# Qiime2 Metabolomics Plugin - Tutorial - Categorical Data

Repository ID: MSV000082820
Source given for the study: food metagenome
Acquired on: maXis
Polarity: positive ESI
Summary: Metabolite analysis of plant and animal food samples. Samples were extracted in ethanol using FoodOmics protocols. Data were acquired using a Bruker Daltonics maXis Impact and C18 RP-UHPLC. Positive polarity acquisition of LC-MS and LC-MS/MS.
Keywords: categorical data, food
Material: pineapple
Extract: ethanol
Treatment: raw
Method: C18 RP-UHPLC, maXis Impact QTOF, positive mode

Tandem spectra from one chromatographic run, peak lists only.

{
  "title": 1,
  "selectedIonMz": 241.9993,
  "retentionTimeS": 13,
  "mz": [84.9603,126.9728,144.9827,153.0094,154.9683,162.9936,163.9939,164.9919,172.9783,182.9625,190.9881,191.9895,192.9857,200.9733,218.9834,219.9831,220.9800,234.9615],
  "intensity": [20.3,10.8,17.9,9.9,13.9,80.3,15.4,21.8,14.8,10.1,69.8,13.9,17.8,23.1,100.0,17.6,21.5,9.8]
}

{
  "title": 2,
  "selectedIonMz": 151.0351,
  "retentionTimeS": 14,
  "mz": [68.9837,82.0151,86.9933,87.9952,88.9905,96.9880,98.9763,100.0248,105.0033,106.0042,107.0008,110.0102,116.9869,118.0347,123.0139,125.0122,128.0191,146.0292],
  "intensity": [18.2,10.3,64.3,12.2,10.8,14.3,20.3,15.1,100.0,14.6,14.1,11.1,8.4,26.4,54.3,7.8,44.7,24.8]
}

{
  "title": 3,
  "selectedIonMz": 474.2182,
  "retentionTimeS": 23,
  "mz": [86.0975,87.1004,127.0385,132.1018,133.1046,145.0495],
  "intensity": [39.2,2.8,3.1,100.0,10.1,2.2]
}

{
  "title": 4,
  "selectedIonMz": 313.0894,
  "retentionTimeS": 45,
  "mz": [70.0673,105.0335,110.0707,129.0533,129.1017,136.0770,149.0581,150.0283,151.0381,180.0929,185.0415,203.1018,285.0940,313.0895],
  "intensity": [8.3,2.5,6.1,1.8,3.5,2.6,3.1,4.3,18.3,2.3,8.5,19.2,7.5,100.0]
}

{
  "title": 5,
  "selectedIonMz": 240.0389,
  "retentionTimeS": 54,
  "mz": [68.9979,98.0170,107.0188,111.0072,115.0020,115.0381,120.0075,124.9961,129.0174,133.0494,134.0048,139.0026,140.0090,157.0154,157.0472,158.9935,177.0060,185.0444],
  "intensity": [11.2,5.1,7.9,60.8,5.7,10.0,20.2,6.4,30.9,18.2,6.3,100.0,6.3,16.2,31.3,4.6,5.5,4.9]
}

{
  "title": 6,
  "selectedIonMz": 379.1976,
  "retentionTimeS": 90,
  "mz": [139.0012,150.0906,157.0137,182.1179,185.0441,198.1118,216.1232,217.1255,217.1547,237.1203,244.1181,280.1269,295.1635,315.0385,325.1702,343.1912,351.1573,379.1945],
  "intensity": [4.8,8.1,5.3,8.5,4.1,12.1,32.2,5.3,5.3,7.7,6.9,4.6,13.9,5.7,5.3,9.5,4.4,100.0]
}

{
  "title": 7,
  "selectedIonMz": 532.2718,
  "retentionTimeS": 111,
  "mz": [130.0895,142.0603,148.0977,172.0748,184.0758,195.0384,212.0670,227.0780,229.0934,230.0935,252.0638,269.0888,286.1144,287.1183,340.1637,357.1899,385.1805,417.2852],
  "intensity": [6.9,6.4,19.9,6.7,10.4,6.9,18.0,7.1,100.0,10.2,10.5,18.6,75.7,9.5,11.8,10.7,11.6,6.2]
}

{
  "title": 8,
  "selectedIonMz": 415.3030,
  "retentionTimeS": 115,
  "mz": [70.0588,86.0985,129.1030,144.1028,158.0854,172.0703,185.1637,186.1251,187.1140,187.1432,197.1265,203.1512,215.1369,260.1948,270.1781,285.1898,299.2072,415.3044],
  "intensity": [5.4,8.8,9.9,24.5,7.8,13.0,25.3,39.5,6.7,21.2,6.0,7.5,6.8,6.5,6.2,20.8,5.6,100.0]
}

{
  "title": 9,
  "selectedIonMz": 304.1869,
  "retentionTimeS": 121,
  "mz": [72.0825,86.0985,104.0699,114.0924,118.0854,129.1025,145.0594,159.1120,160.1136,187.1093,191.1017],
  "intensity": [21.3,26.8,9.6,8.6,9.8,5.4,5.5,100.0,8.3,7.9,17.8]
}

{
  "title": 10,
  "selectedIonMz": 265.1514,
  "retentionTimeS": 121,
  "mz": [86.0986,104.0540,110.0709,117.0342,119.0852,129.1022,145.0282,146.0306,149.0598,150.0616,177.0550,178.0578],
  "intensity": [2.4,3.5,2.0,22.1,2.5,2.2,75.0,8.1,18.3,4.2,100.0,7.9]
}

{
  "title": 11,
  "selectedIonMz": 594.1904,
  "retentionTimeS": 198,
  "mz": [158.0822,209.0917,212.0943,227.1011,231.0437,259.0743,261.0879,263.0531,291.0456,293.0622,317.0620,334.0901,335.0913,345.0551,362.0852,363.0896,465.1460,594.1884],
  "intensity": [22.1,12.2,9.9,10.7,54.9,41.2,22.3,14.4,12.1,11.3,40.6,100.0,22.7,15.0,53.0,10.4,9.9,12.1]
}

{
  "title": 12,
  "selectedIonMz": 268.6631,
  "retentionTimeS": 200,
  "mz": [70.0656,86.0980,91.0561,110.0696,112.0870,119.0484,120.0788,129.1010,136.0752,137.0795,144.1018,158.0936,159.0925,175.1460,186.1246,193.0964,194.1000,203.1471],
  "intensity": [4.0,8.2,10.8,4.5,3.5,17.2,6.1,6.1,100.0,6.5,16.9,4.8,3.9,4.0,13.7,3.6,3.5,8.2]
}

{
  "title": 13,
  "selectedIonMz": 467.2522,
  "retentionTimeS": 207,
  "mz": [72.0808,86.0983,120.0819,134.0803,136.0768,137.0788,143.1173,176.1089,183.1495,187.1461,207.1134,208.1160,221.1260,233.1544,235.1082,464.3032,465.2679,467.2532],
  "intensity": [7.3,12.6,28.9,27.6,100.0,9.1,10.2,7.8,8.1,9.1,51.4,10.7,11.2,7.3,54.0,12.7,17.7,13.7]
}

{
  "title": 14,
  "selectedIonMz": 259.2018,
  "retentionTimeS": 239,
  "mz": [72.0825,86.0977,87.0980,120.0810,160.1333,161.1385],
  "intensity": [42.4,100.0,2.2,2.7,88.0,5.1]
}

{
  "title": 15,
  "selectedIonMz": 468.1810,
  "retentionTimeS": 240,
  "mz": [76.0225,104.0718,105.0710,116.0173,120.0816,130.0515,133.0652,134.0680,144.0112,161.0595,183.1495,190.0526,207.0802,208.0843,211.1449,233.0580,273.0897,336.1255],
  "intensity": [4.4,12.2,10.8,2.7,3.1,6.3,100.0,11.5,12.6,8.0,4.8,12.9,21.4,2.5,2.7,21.1,2.8,7.5]
}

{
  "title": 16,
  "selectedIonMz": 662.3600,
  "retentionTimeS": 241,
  "mz": [86.0978,131.0491,157.0974,163.0753,185.0916,211.1446,217.1187,218.1217,280.1654,298.1766,299.1801,358.2136,364.1871,417.2492,418.2534,445.2443,446.2488,662.3607],
  "intensity": [12.6,15.0,24.1,10.6,58.7,11.1,72.0,8.2,20.7,100.0,13.8,7.5,24.2,32.0,7.4,52.4,13.1,9.6]
}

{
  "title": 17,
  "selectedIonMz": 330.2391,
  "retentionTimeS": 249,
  "mz": [72.0695,72.0828,86.0977,87.0996,105.0322,120.0824,129.1022,143.0891,143.1181,144.1208,146.1208,149.0601,160.1341,161.1366,171.1104,209.1399,259.2026],
  "intensity": [2.4,14.7,35.7,3.9,3.2,3.1,3.7,3.6,100.0,5.9,3.0,6.7,64.3,4.7,7.4,2.8,3.0]
}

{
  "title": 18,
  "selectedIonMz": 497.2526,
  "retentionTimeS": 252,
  "mz": [117.0338,120.0804,136.0760,145.0277,146.0314,149.0596,155.1192,177.0547,178.0565,234.1121,305.1890,307.0952,322.2125,325.1075,351.0868,405.7271,408.1427,497.2484],
  "intensity": [4.0,3.4,7.7,32.6,5.1,4.5,3.3,100.0,8.3,20.5,3.7,4.5,8.2,12.1,3.3,2.9,5.7,3.8]
}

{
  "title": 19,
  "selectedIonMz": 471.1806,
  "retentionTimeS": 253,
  "mz": [105.0702,115.0535,130.0488,133.0312,133.0652,134.0689,143.0590,150.0586,161.0597,162.0643,193.0859,194.0885,216.0674,262.0742,279.1013],
  "intensity": [6.4,2.2,2.6,4.9,25.1,3.4,3.2,16.0,100.0,12.2,26.8,3.5,2.3,3.6,8.5]
}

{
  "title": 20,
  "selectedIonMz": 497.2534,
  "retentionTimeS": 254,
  "mz": [117.0324,145.0285,149.0599,155.1182,172.1452,177.0547,178.0588,198.1219,216.1221,234.1126,235.1150,307.0980,322.2106,325.1083,351.0858,382.1649,408.1454,497.2502],
  "intensity": [4.1,28.7,3.7,4.5,3.4,100.0,10.1,2.2,3.5,16.8,2.5,3.1,3.5,9.2,3.3,3.5,4.6,4.8]
}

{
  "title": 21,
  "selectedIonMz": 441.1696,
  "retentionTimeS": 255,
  "mz": [103.0552,120.0811,130.0512,131.0491,132.0526,133.0313,142.0320,150.0582,163.0757,164.0800,216.0697,262.0742,279.1010],
  "intensity": [10.4,2.5,3.7,100.0,8.6,6.4,3.1,21.8,21.6,2.2,3.7,4.1,11.4]
}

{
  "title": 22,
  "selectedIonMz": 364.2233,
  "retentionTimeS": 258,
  "mz": [72.0810,103.0569,104.0533,120.0816,121.0832,130.0683,135.0789,143.1181,144.1206,160.1324,175.0881,177.0493,194.1159,231.1732],
  "intensity": [3.6,2.5,3.7,100.0,5.3,5.7,3.0,26.8,3.1,12.0,4.5,2.5,33.3,2.7]
}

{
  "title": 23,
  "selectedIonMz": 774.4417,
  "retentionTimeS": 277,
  "mz": [86.0966,157.0965,171.1137,185.0914,199.1078,211.1447,233.1509,280.1649,298.1764,299.1790,330.2025,331.2054,417.2496,418.2571,445.2451,446.2481,477.2718,774.4390],
  "intensity": [9.2,13.3,7.1,29.0,17.6,7.1,11.8,13.7,99.8,15.8,100.0,15.5,31.8,9.2,60.8,18.1,25.9,66.5]
}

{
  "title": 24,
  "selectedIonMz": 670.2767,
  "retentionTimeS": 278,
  "mz": [136.0750,145.0283,177.0548,178.0575,248.1279,378.0956,406.1301,407.1326,423.1547,477.2033,478.2070,494.2327,495.2328,520.2133,622.0306,623.0308,667.3779,670.2775],
  "intensity": [3.0,9.6,53.3,4.5,15.6,5.0,34.6,8.8,9.5,21.8,7.2,24.4,7.0,3.0,8.3,2.5,2.6,100.0]
}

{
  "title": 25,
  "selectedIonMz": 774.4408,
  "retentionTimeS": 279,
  "mz": [86.0969,129.1043,185.0932,199.1068,245.1112,270.1824,298.1756,330.2037,331.2109,394.2716,400.2203,401.2234,417.2480,427.2546,445.2445,477.2613,583.3237,774.4412],
  "intensity": [4.1,4.1,4.9,7.6,11.9,4.2,23.6,22.6,7.6,12.4,100.0,18.0,6.9,4.4,17.0,6.3,6.1,12.2]
}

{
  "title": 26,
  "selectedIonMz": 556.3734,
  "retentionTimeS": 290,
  "mz": [86.0971,110.0730,145.0276,169.0484,169.1367,177.0544,178.0567,185.0911,211.1415,298.1720,308.1831,397.2450],
  "intensity": [5.1,4.3,26.0,14.8,6.1,100.0,7.9,7.0,4.2,15.5,4.2,5.4]
}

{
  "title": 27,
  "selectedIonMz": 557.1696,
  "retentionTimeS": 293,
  "mz": [127.0878,129.1049,145.0274,146.0314,149.0561,155.0826,159.0917,169.0521,177.0546,178.0566,194.1165,219.1503,240.1700,268.1686,555.3404],
  "intensity": [12.6,3.4,12.7,3.8,5.1,16.2,6.6,21.9,100.0,12.8,6.6,3.4,4.8,8.0,3.5]
}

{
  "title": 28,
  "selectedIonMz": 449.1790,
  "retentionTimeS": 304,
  "mz": [103.0552,131.0494,132.0522,159.0892,163.0521,163.0738,164.0767,185.0565,447.2940,449.1835],
  "intensity": [11.7,100.0,7.6,2.8,3.6,31.2,2.6,13.0,8.8,3.2]
}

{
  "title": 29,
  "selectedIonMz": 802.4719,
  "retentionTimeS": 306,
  "mz": [86.0980,157.0974,171.1119,185.0914,199.1079,261.1801,280.1657,298.1763,299.1804,358.2334,359.2375,417.2510,418.2531,445.2440,446.2483,505.3014,506.3059,802.4713],
  "intensity": [8.7,10.0,11.8,27.9,25.1,21.7,11.9,74.9,12.9,100.0,23.5,26.5,8.6,51.5,13.1,22.3,8.1,67.2]
}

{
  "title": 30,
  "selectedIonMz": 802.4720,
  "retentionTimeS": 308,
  "mz": [86.0973,157.0975,185.0917,199.1076,261.1820,280.1650,298.1759,299.1799,358.2340,359.2363,417.2510,435.3273,436.3322,445.2464,446.2473,453.3359,505.3023,802.4689],
  "intensity": [8.1,12.7,30.8,24.2,21.0,12.8,78.0,13.5,100.0,24.2,24.8,33.8,12.6,45.4,11.7,23.7,20.7,50.5]
}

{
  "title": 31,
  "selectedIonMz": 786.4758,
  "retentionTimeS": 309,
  "mz": [141.1017,160.1327,169.0963,171.1139,183.1477,199.1077,211.1450,261.1808,264.1670,282.1827,358.2336,359.2343,401.2567,402.2596,429.2487,430.2531,505.3073,786.4789],
  "intensity": [10.4,9.5,36.1,12.6,9.6,30.3,16.7,23.0,10.2,75.0,100.0,19.5,45.7,10.2,50.5,14.8,15.8,83.1]
}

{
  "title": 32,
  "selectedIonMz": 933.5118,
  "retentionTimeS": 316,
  "mz": [183.1494,199.1081,211.1454,261.1810,298.1231,316.1328,358.2331,359.2356,401.2200,429.2167,445.2454,505.3033,548.2918,576.2864,577.2900,715.4431,716.4419,933.5132],
  "intensity": [8.6,17.7,14.9,10.6,10.7,11.9,100.0,23.7,10.0,25.2,10.7,23.2,15.0,43.8,17.5,21.5,10.4,27.9]
}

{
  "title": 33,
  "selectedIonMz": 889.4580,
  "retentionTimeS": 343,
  "mz": [127.0410,435.3277,889.4573],
  "intensity": [3.0,3.1,100.0]
}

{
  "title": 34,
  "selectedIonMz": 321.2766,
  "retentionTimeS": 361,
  "mz": [127.0733,139.0719,209.1507,210.1544,321.2726],
  "intensity": [4.3,4.2,100.0,15.2,12.6]
}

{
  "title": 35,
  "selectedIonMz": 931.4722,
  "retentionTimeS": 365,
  "mz": [169.0504,435.3321,436.3304,454.3436,931.4675],
  "intensity": [3.6,3.4,5.5,2.6,100.0]
}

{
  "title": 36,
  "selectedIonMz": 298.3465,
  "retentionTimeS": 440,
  "mz": [158.1918,186.2215,298.3480],
  "intensity": [13.1,11.5,100.0]
}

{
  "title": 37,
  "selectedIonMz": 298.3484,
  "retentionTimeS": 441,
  "mz": [156.1735,158.1908,186.2231,298.3480],
  "intensity": [4.0,8.2,15.9,100.0]
}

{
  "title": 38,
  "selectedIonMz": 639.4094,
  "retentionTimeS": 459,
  "mz": [639.3049,639.4101],
  "intensity": [3.0,100.0]
}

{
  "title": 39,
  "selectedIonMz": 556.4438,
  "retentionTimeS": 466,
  "mz": [89.0606,133.0863,177.1099,221.1375,327.2035,335.1962,371.2229,372.2276],
  "intensity": [54.9,100.0,31.6,12.7,11.4,17.7,48.4,17.8]
}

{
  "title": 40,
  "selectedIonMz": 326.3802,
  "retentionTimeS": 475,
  "mz": [184.2085,186.2230,326.3800],
  "intensity": [3.6,11.8,100.0]
}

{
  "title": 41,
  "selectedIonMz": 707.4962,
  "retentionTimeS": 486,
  "mz": [89.0603,133.0848,184.0699,291.2320,365.1091,707.4950],
  "intensity": [6.0,5.2,6.0,7.5,5.4,100.0]
}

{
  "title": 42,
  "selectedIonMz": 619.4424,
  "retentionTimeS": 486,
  "mz": [290.9317,331.9561,351.9645,352.9499,353.9525,393.9700,395.9692,411.9806,413.9772,415.9729,455.9900,457.9866,475.9951,477.9914,540.0071,541.0146,558.0171,619.4415],
  "intensity": [1.8,3.1,2.0,1.3,2.1,5.6,1.7,1.6,4.2,4.0,4.3,1.8,7.1,11.3,31.4,3.1,10.5,100.0]
}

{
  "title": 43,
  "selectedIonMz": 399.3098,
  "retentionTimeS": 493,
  "mz": [175.0181,184.0751,231.0739,339.2225,357.2351,399.3092],
  "intensity": [10.8,3.6,3.3,12.5,4.7,100.0]
}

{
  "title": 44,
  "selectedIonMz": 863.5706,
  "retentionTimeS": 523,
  "mz": [97.1010,184.0761,263.2372,283.0183,284.0194,337.2779,339.2931,341.3028,577.5187,601.5209,602.5364,603.5368,604.5374,605.5427,606.5458,808.5935,809.5850,860.5346],
  "intensity": [3.0,3.7,4.4,4.2,2.2,2.3,3.1,4.3,2.1,4.2,2.1,100.0,40.4,12.3,2.2,3.3,3.2,3.7]
}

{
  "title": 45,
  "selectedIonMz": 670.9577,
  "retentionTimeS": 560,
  "mz": [263.2401,313.2736,575.4483,575.5080,576.5226,577.5106,667.3990,670.9618],
  "intensity": [6.6,7.3,6.5,55.2,7.6,6.2,5.6,100.0]
}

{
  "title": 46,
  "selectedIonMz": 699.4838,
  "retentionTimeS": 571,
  "mz": [117.0920,135.1138,184.0734,263.2391,337.2753,576.4995,577.5174,598.4927,599.5105,600.5057,601.5216,602.5238,603.5347,604.5435,699.4775],
  "intensity": [4.0,3.3,4.3,3.5,3.6,4.2,4.3,4.3,15.4,8.8,12.7,8.8,10.0,4.8,100.0]
}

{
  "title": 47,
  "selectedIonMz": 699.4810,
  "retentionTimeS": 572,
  "mz": [81.0711,109.0999,245.2275,263.2369,337.2704,573.4895,577.5147,599.5056,600.5115,601.5184,602.5239,603.5318,699.4791],
  "intensity": [4.3,2.9,3.6,5.9,4.4,3.5,5.6,18.2,12.8,19.8,6.0,10.5,100.0]
}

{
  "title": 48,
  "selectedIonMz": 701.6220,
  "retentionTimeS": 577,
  "mz": [184.0767,265.2542,355.3033,384.3275,385.3307,401.3551,402.3612,600.5071,601.5209,602.5217,603.5312,604.5455,665.6011,666.6089,698.4685,698.9704,699.4729,699.9771],
  "intensity": [7.7,5.0,8.1,100.0,25.8,37.9,8.7,7.3,19.3,12.8,13.1,6.2,23.5,12.5,21.6,13.8,27.8,17.5]
}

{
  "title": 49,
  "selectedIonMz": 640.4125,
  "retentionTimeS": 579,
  "mz": [617.4132,617.9100,640.4111],
  "intensity": [9.7,8.4,100.0]
}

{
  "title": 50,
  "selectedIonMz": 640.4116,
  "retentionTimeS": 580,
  "mz": [617.4091,617.8992,640.4102],
  "intensity": [4.9,5.3,100.0]
}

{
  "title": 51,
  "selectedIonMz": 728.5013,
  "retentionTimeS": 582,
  "mz": [184.0746,725.6103,728.4997],
  "intensity": [35.1,4.9,100.0]
}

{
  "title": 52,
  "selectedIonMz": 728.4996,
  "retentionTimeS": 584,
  "mz": [184.0741,448.3026,575.5193,728.5005],
  "intensity": [33.3,2.6,3.2,100.0]
}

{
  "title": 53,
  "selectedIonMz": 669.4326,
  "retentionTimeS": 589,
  "mz": [313.2703,545.4547,573.4886,575.5053,576.5042,646.4186,646.9408,667.4030,669.4313],
  "intensity": [3.5,11.5,3.9,19.1,6.8,8.7,4.8,13.1,100.0]
}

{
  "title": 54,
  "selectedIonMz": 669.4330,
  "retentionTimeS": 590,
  "mz": [95.0867,311.2973,545.4546,546.4647,573.4920,575.5023,576.5082,646.4308,646.9313,647.4223,667.4052,669.4291],
  "intensity": [4.1,3.9,8.6,3.4,5.0,24.9,5.6,9.8,7.1,3.3,15.1,100.0]
}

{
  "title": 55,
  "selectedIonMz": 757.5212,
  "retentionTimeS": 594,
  "mz": [125.0005,184.0739,185.0755,757.5212],
  "intensity": [2.4,100.0,3.5,12.0]
}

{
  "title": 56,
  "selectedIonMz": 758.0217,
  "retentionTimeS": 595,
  "mz": [184.0738,185.0770,758.0223],
  "intensity": [100.0,3.9,17.3]
}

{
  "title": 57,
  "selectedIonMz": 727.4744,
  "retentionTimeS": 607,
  "mz": [87.0453,184.0751,475.2916,551.5021,552.5051,553.4990,627.4520,704.4698,704.9757,725.4488,727.4710],
  "intensity": [2.9,6.8,2.0,4.4,11.5,1.9,1.9,4.6,5.1,2.4,100.0]
}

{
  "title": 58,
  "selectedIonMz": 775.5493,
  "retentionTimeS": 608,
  "mz": [117.0917,157.1043,175.1338,184.0742,195.0028,233.1777,387.2349,389.2546,445.2764,447.2969,448.2955,505.3344,563.3792,605.5560,621.4155,631.5610,679.4598,737.5094],
  "intensity": [14.6,9.7,6.5,100.0,6.1,7.8,5.6,13.5,5.4,11.7,7.7,15.1,10.1,5.0,10.7,6.5,8.9,8.2]
}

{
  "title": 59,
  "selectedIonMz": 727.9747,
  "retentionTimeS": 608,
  "mz": [184.0736,239.2374,475.2988,533.3404,552.5089,553.5148,649.4351,704.4786,704.9747,705.4429,727.9750],
  "intensity": [6.9,3.0,2.3,2.1,11.8,5.0,2.4,9.2,4.9,2.7,100.0]
}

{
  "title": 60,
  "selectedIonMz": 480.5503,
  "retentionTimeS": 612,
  "mz": [478.5451,480.5523],
  "intensity": [4.8,100.0]
}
